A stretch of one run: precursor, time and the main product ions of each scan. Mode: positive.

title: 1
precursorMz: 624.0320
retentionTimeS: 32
moz: [477.987, 540.005, 558.016, 622.029]
y: [5, 12, 4, 100]

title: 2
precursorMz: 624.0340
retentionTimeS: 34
moz: [393.969, 455.986, 475.993, 477.987, 540.005, 558.015, 622.029]
y: [4, 3, 3, 6, 13, 5, 100]

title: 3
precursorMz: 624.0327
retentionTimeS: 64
moz: [393.969, 475.993, 477.988, 540.005, 558.016, 622.029]
y: [3, 3, 5, 13, 5, 100]

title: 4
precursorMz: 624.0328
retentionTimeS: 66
moz: [393.969, 477.988, 540.005, 558.016, 622.029]
y: [4, 6, 13, 4, 100]

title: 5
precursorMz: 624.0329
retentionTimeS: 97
moz: [393.969, 477.988, 540.005, 558.016, 622.029]
y: [4, 5, 12, 5, 100]

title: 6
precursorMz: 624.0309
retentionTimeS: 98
moz: [393.971, 477.988, 540.005, 558.015, 622.028]
y: [3, 7, 12, 4, 100]

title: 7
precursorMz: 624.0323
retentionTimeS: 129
moz: [393.969, 455.987, 475.991, 477.988, 540.004, 558.014, 622.029]
y: [4, 3, 3, 5, 15, 4, 100]

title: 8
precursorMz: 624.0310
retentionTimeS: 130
moz: [393.970, 475.992, 477.989, 540.005, 558.016, 622.029]
y: [3, 3, 5, 13, 4, 100]

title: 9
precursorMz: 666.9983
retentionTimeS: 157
moz: [211.024, 370.993, 475.992, 477.992, 523.898, 540.010, 558.022, 620.010, 622.028, 623.030, 624.039]
y: [5, 3, 4, 3, 3, 11, 7, 3, 100, 18, 7]

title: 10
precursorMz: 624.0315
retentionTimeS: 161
moz: [393.970, 477.989, 540.005, 558.015, 622.029]
y: [3, 5, 13, 4, 100]

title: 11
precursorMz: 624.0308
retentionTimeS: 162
moz: [393.969, 477.988, 540.005, 558.016, 622.029, 624.032]
y: [3, 5, 15, 4, 100, 3]

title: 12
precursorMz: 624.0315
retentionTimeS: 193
moz: [393.970, 477.988, 540.005, 558.016, 622.029]
y: [3, 5, 14, 4, 100]

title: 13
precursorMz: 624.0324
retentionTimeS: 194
moz: [393.970, 475.992, 477.989, 540.005, 558.016, 622.029]
y: [4, 3, 5, 12, 4, 100]

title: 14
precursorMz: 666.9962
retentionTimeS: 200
moz: [136.060, 152.056, 238.960, 259.094, 270.992, 291.941, 357.909, 396.831, 413.968, 457.985, 475.991, 477.784, 477.995, 495.998, 527.393, 530.905, 536.005, 540.003, 540.986, 541.035, 621.853, 622.027, 623.030, 624.031]
y: [4, 4, 4, 3, 4, 3, 3, 3, 4, 3, 3, 4, 4, 3, 4, 4, 3, 8, 5, 3, 3, 100, 17, 11]

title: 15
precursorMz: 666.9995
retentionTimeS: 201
moz: [152.058, 198.815, 264.019, 266.946, 375.995, 378.067, 393.966, 396.965, 413.951, 427.964, 455.986, 468.187, 472.744, 476.008, 495.994, 497.185, 540.006, 559.019, 566.586, 570.402, 603.043, 622.028, 622.156, 622.329, 622.981, 623.030, 624.029, 626.409]
y: [3, 3, 3, 3, 3, 3, 5, 3, 3, 4, 5, 3, 3, 5, 3, 3, 14, 3, 4, 3, 3, 100, 3, 4, 4, 18, 5, 3]

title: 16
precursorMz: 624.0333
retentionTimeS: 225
moz: [475.993, 477.988, 540.005, 558.016, 622.029]
y: [3, 5, 11, 4, 100]

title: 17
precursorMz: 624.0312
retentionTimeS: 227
moz: [393.970, 475.993, 477.987, 540.005, 558.014, 622.029]
y: [4, 3, 6, 12, 4, 100]

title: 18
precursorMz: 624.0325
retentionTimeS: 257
moz: [477.988, 540.005, 558.015, 622.029]
y: [5, 11, 4, 100]

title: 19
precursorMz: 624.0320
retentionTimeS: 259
moz: [475.993, 477.987, 540.005, 558.017, 622.029]
y: [4, 5, 12, 4, 100]

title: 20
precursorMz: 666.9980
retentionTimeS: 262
moz: [120.076, 138.059, 152.056, 177.110, 245.076, 260.937, 298.870, 321.075, 338.797, 339.217, 347.969, 354.814, 373.958, 413.990, 424.943, 447.097, 475.987, 540.004, 558.012, 560.001, 567.050, 586.229, 609.543, 621.972, 622.028, 623.030, 624.030, 638.987]
y: [3, 3, 5, 3, 4, 4, 3, 3, 4, 3, 3, 3, 3, 4, 3, 3, 4, 18, 7, 4, 4, 3, 3, 3, 100, 14, 4, 4]

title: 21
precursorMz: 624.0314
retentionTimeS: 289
moz: [393.969, 455.986, 477.989, 540.006, 558.017, 622.029]
y: [4, 3, 5, 12, 4, 100]

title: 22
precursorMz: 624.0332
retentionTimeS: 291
moz: [477.988, 540.005, 558.015, 622.029]
y: [4, 11, 4, 100]

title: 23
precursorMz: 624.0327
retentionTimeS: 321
moz: [393.970, 475.993, 477.988, 540.004, 558.016, 622.029]
y: [3, 3, 7, 13, 5, 100]

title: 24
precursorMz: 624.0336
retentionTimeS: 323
moz: [455.987, 477.988, 540.005, 558.015, 622.029]
y: [3, 5, 14, 5, 100]

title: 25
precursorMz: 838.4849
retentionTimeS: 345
moz: [102.054, 110.071, 120.079, 129.102, 130.062, 136.075, 169.094, 177.065, 185.093, 186.126, 189.084, 213.084, 229.122, 244.091, 245.081, 260.141, 284.162, 300.124, 304.130, 316.099, 377.163, 430.178, 431.157, 621.318, 621.823, 727.889, 729.405, 791.404]
y: [16, 14, 57, 100, 18, 17, 16, 13, 25, 14, 13, 13, 15, 25, 14, 16, 14, 14, 16, 27, 14, 15, 15, 17, 16, 13, 15, 15]

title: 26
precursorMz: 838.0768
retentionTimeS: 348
moz: [120.080, 129.067, 129.102, 130.047, 130.105, 185.093, 187.141, 197.090, 203.097, 213.079, 213.158, 231.105, 240.134, 247.128, 262.121, 274.097, 316.098, 318.122, 333.131, 375.215, 408.132, 445.220, 615.338, 621.308, 638.786, 714.384, 719.925, 785.393]
y: [43, 17, 100, 15, 20, 16, 21, 33, 14, 15, 18, 34, 19, 17, 16, 16, 17, 15, 17, 14, 15, 19, 15, 29, 15, 16, 16, 15]

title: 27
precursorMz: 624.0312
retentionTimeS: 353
moz: [393.970, 455.984, 475.993, 477.988, 540.005, 558.016, 622.029]
y: [4, 3, 3, 6, 14, 6, 100]

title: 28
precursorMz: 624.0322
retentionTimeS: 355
moz: [393.969, 455.986, 475.992, 477.988, 540.005, 558.016, 622.029]
y: [4, 4, 3, 6, 12, 5, 100]

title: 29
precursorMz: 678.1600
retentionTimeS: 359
moz: [102.052, 103.052, 120.080, 121.086, 129.102, 130.065, 136.076, 159.092, 160.097, 161.036, 167.084, 170.058, 186.090, 201.122, 203.084, 211.111, 228.132, 231.115, 233.093, 235.106, 243.132, 249.123, 260.142, 301.115, 314.098, 355.667, 373.182, 572.296]
y: [30, 18, 95, 23, 100, 36, 46, 75, 24, 18, 21, 27, 20, 18, 20, 24, 24, 24, 27, 20, 17, 18, 21, 22, 22, 17, 19, 17]

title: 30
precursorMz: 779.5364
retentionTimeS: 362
moz: [102.053, 120.080, 121.083, 127.049, 129.101, 130.065, 130.084, 132.078, 136.074, 159.091, 160.092, 173.127, 185.093, 185.163, 216.103, 226.119, 228.134, 231.114, 233.094, 249.120, 249.159, 260.139, 275.208, 284.087, 288.134, 316.125, 355.159, 414.235]
y: [19, 91, 12, 13, 92, 45, 14, 24, 43, 100, 18, 14, 14, 13, 13, 12, 11, 15, 18, 17, 14, 17, 11, 13, 12, 11, 10, 11]

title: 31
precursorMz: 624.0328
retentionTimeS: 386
moz: [393.969, 455.986, 475.993, 477.988, 540.005, 558.015, 622.029]
y: [4, 3, 3, 6, 13, 5, 100]

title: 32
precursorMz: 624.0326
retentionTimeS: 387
moz: [393.969, 455.986, 477.989, 540.005, 558.015, 622.029]
y: [3, 3, 4, 14, 4, 100]

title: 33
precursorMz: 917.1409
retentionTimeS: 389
moz: [120.079, 129.066, 129.103, 130.063, 130.107, 136.074, 143.048, 158.091, 159.089, 160.091, 173.132, 181.095, 187.106, 201.121, 215.138, 229.118, 231.177, 243.152, 244.096, 245.136, 282.119, 283.138, 356.227, 431.195, 466.233, 554.245, 571.267, 759.309]
y: [100, 26, 22, 23, 49, 43, 17, 22, 33, 21, 24, 18, 23, 21, 20, 33, 33, 19, 31, 17, 17, 20, 25, 22, 18, 18, 17, 18]

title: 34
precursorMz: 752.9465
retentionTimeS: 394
moz: [110.070, 120.080, 129.102, 130.065, 136.074, 142.063, 155.083, 159.091, 161.095, 186.125, 187.066, 195.112, 211.143, 215.141, 227.106, 230.081, 233.091, 267.110, 344.198, 349.190, 355.153, 387.209, 397.706, 519.803, 551.263, 561.833, 599.351, 749.351]
y: [46, 53, 100, 20, 33, 20, 26, 31, 21, 28, 21, 18, 19, 20, 19, 24, 20, 20, 20, 17, 20, 18, 19, 17, 21, 18, 17, 18]

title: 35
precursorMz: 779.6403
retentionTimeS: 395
moz: [110.069, 120.078, 129.102, 130.065, 136.074, 159.092, 170.051, 173.130, 187.104, 187.139, 199.066, 216.098, 223.106, 229.103, 231.110, 242.149, 244.088, 247.110, 280.162, 288.132, 298.139, 382.230, 386.142, 396.265, 417.734, 477.185, 528.266, 660.843]
y: [28, 33, 100, 19, 66, 38, 19, 16, 21, 17, 19, 15, 16, 20, 16, 16, 17, 26, 17, 14, 16, 14, 14, 15, 14, 17, 14, 14]

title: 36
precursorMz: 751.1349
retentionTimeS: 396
moz: [102.056, 110.071, 118.059, 120.081, 129.054, 129.102, 132.079, 136.075, 159.087, 171.113, 173.130, 185.130, 185.164, 187.143, 195.109, 205.100, 215.139, 226.111, 231.134, 234.120, 240.137, 244.124, 255.137, 273.157, 456.211, 565.365, 716.423, 720.405]
y: [32, 45, 25, 63, 31, 100, 49, 74, 25, 26, 38, 29, 29, 47, 24, 26, 26, 29, 29, 24, 29, 27, 25, 40, 27, 27, 53, 24]

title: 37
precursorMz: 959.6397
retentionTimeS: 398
moz: [102.053, 120.080, 129.063, 129.101, 130.105, 136.074, 198.087, 201.125, 215.139, 216.097, 231.100, 242.154, 243.136, 244.093, 259.105, 277.119, 286.141, 287.098, 355.124, 400.183, 574.387, 659.887, 716.435, 716.950, 772.981, 823.504, 824.004, 824.504]
y: [21, 100, 20, 81, 23, 23, 20, 23, 20, 40, 24, 27, 28, 28, 22, 20, 24, 26, 25, 20, 23, 20, 26, 42, 22, 32, 30, 24]

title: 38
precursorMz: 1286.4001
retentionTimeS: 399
moz: [120.081, 129.100, 186.122, 201.125, 216.097, 242.154, 243.108, 244.093, 259.106, 277.117, 317.143, 364.150, 387.187, 403.161, 698.396, 699.067, 716.439, 823.505, 824.016, 840.384, 890.032, 940.055, 996.567, 997.574, 1047.094, 1047.603, 1048.105, 1103.629]
y: [65, 100, 25, 23, 41, 30, 23, 24, 39, 24, 29, 28, 24, 36, 24, 23, 36, 35, 45, 36, 29, 29, 50, 25, 40, 98, 55, 29]

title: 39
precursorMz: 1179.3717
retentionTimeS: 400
moz: [120.081, 129.101, 173.129, 215.139, 216.096, 242.147, 259.104, 277.117, 348.156, 469.227, 630.412, 692.726, 716.941, 773.490, 823.506, 824.004, 824.510, 840.383, 889.031, 889.534, 890.031, 939.560, 940.550, 996.571, 997.077, 1047.098, 1047.600, 1048.102]
y: [80, 100, 30, 37, 41, 57, 41, 37, 34, 30, 31, 35, 35, 36, 59, 45, 30, 31, 43, 37, 30, 32, 34, 32, 52, 37, 59, 47]

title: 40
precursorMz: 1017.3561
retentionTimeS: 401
moz: [105.066, 117.072, 120.079, 129.102, 136.074, 159.092, 187.068, 187.143, 198.083, 226.120, 231.105, 241.088, 242.146, 243.136, 259.108, 277.115, 287.096, 334.148, 356.148, 384.181, 411.694, 484.184, 630.423, 716.451, 716.945, 823.492, 824.013, 824.510]
y: [11, 13, 100, 30, 11, 16, 12, 12, 11, 11, 15, 13, 18, 14, 13, 14, 13, 11, 11, 11, 15, 11, 13, 10, 11, 12, 16, 16]

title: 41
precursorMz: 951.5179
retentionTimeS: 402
moz: [110.069, 120.080, 129.102, 136.075, 159.077, 181.060, 186.122, 197.127, 198.083, 205.102, 215.137, 216.095, 227.100, 231.117, 242.149, 259.106, 276.171, 316.127, 317.141, 351.162, 356.146, 364.154, 475.184, 545.305, 573.869, 716.442, 716.945, 889.029]
y: [24, 100, 65, 24, 24, 16, 17, 21, 27, 22, 20, 22, 16, 24, 18, 39, 16, 18, 30, 17, 23, 32, 17, 18, 30, 29, 18, 19]

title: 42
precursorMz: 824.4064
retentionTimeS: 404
moz: [103.052, 120.079, 129.102, 130.065, 136.075, 139.087, 159.089, 173.131, 181.064, 183.149, 186.125, 186.167, 187.140, 189.081, 200.143, 201.126, 207.108, 211.144, 215.140, 226.117, 227.175, 260.098, 262.116, 270.105, 314.143, 328.112, 343.202, 469.978]
y: [28, 99, 100, 29, 34, 26, 60, 36, 29, 23, 23, 26, 24, 26, 24, 32, 31, 23, 25, 24, 28, 24, 24, 23, 24, 26, 28, 24]

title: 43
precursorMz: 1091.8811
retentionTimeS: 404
moz: [110.074, 120.080, 129.100, 130.065, 136.076, 172.068, 173.125, 200.137, 201.122, 213.078, 216.096, 228.135, 233.102, 242.150, 243.128, 244.090, 258.144, 259.108, 260.146, 299.137, 475.184, 478.256, 615.378, 736.101, 807.438, 824.010, 889.528, 1048.099]
y: [26, 87, 100, 30, 39, 25, 23, 24, 28, 26, 57, 27, 23, 27, 25, 26, 27, 36, 25, 32, 25, 25, 27, 23, 23, 28, 27, 39]

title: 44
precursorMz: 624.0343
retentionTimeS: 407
moz: [393.970, 477.989, 540.006, 558.015, 622.030]
y: [4, 5, 13, 5, 100]

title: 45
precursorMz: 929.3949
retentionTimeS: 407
moz: [102.054, 110.071, 120.080, 129.102, 130.064, 136.074, 141.100, 157.097, 159.090, 160.096, 169.097, 183.149, 185.092, 201.124, 211.144, 213.085, 226.156, 268.129, 270.147, 282.178, 287.102, 312.153, 482.221, 500.236, 716.330, 812.430, 812.763, 813.106]
y: [23, 85, 55, 100, 31, 87, 29, 44, 82, 22, 24, 45, 48, 24, 31, 28, 26, 24, 31, 23, 29, 27, 25, 21, 23, 44, 44, 31]

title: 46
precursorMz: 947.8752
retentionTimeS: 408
moz: [110.070, 120.081, 121.087, 129.101, 132.080, 169.130, 171.078, 183.148, 187.068, 187.136, 198.087, 201.120, 205.100, 215.134, 216.099, 217.083, 219.121, 277.115, 287.093, 317.143, 355.165, 366.162, 426.248, 477.737, 716.449, 812.411, 824.012, 845.452]
y: [28, 100, 21, 45, 18, 28, 19, 19, 24, 19, 29, 27, 22, 37, 39, 36, 20, 20, 25, 33, 19, 22, 18, 19, 20, 23, 36, 19]

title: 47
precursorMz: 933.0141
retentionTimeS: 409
moz: [110.071, 120.080, 129.102, 130.064, 130.104, 132.079, 136.075, 153.100, 155.080, 159.091, 183.111, 183.147, 185.090, 186.092, 186.119, 201.102, 201.122, 211.145, 213.089, 216.098, 240.132, 250.120, 270.140, 270.178, 287.102, 812.766, 813.104, 869.448]
y: [46, 67, 100, 40, 23, 36, 55, 24, 25, 60, 22, 57, 55, 22, 25, 24, 40, 29, 34, 27, 28, 24, 33, 25, 38, 22, 25, 22]

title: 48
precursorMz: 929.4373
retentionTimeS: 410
moz: [110.071, 120.080, 129.101, 130.064, 136.074, 143.115, 157.098, 159.091, 160.097, 171.112, 183.112, 183.148, 201.123, 213.086, 213.120, 226.118, 251.099, 269.085, 270.178, 298.176, 300.121, 316.150, 384.192, 599.833, 714.421, 770.382, 812.443, 812.763]
y: [55, 45, 100, 28, 71, 30, 23, 69, 18, 18, 17, 48, 25, 19, 16, 20, 24, 25, 22, 24, 18, 18, 17, 17, 17, 17, 29, 33]

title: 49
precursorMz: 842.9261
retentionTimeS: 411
moz: [110.070, 120.080, 129.102, 136.075, 141.102, 157.096, 159.091, 167.077, 172.071, 185.095, 196.109, 207.091, 215.141, 216.094, 220.108, 226.079, 227.105, 233.092, 239.149, 244.086, 266.148, 272.128, 313.190, 317.142, 364.149, 384.218, 661.373, 716.953]
y: [57, 100, 92, 80, 25, 26, 30, 28, 25, 33, 22, 22, 26, 58, 22, 25, 30, 27, 24, 22, 24, 25, 23, 28, 26, 25, 33, 22]

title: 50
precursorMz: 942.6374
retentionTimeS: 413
moz: [120.080, 121.083, 129.102, 157.100, 172.073, 187.140, 197.127, 201.120, 215.137, 216.098, 227.096, 228.130, 233.059, 237.129, 242.149, 259.106, 273.155, 299.136, 345.174, 346.154, 364.150, 391.166, 477.237, 532.245, 716.432, 716.939, 823.502, 824.008]
y: [100, 20, 45, 24, 16, 18, 19, 17, 28, 33, 16, 26, 15, 17, 34, 29, 18, 19, 15, 20, 23, 17, 18, 16, 20, 22, 25, 36]

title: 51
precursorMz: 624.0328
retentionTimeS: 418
moz: [393.969, 415.970, 475.994, 477.989, 540.005, 558.016, 622.029]
y: [4, 3, 4, 5, 13, 5, 100]

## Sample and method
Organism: Homo sapiens
Acquired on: maXis
Sample: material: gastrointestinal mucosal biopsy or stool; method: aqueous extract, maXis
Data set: Human dataset
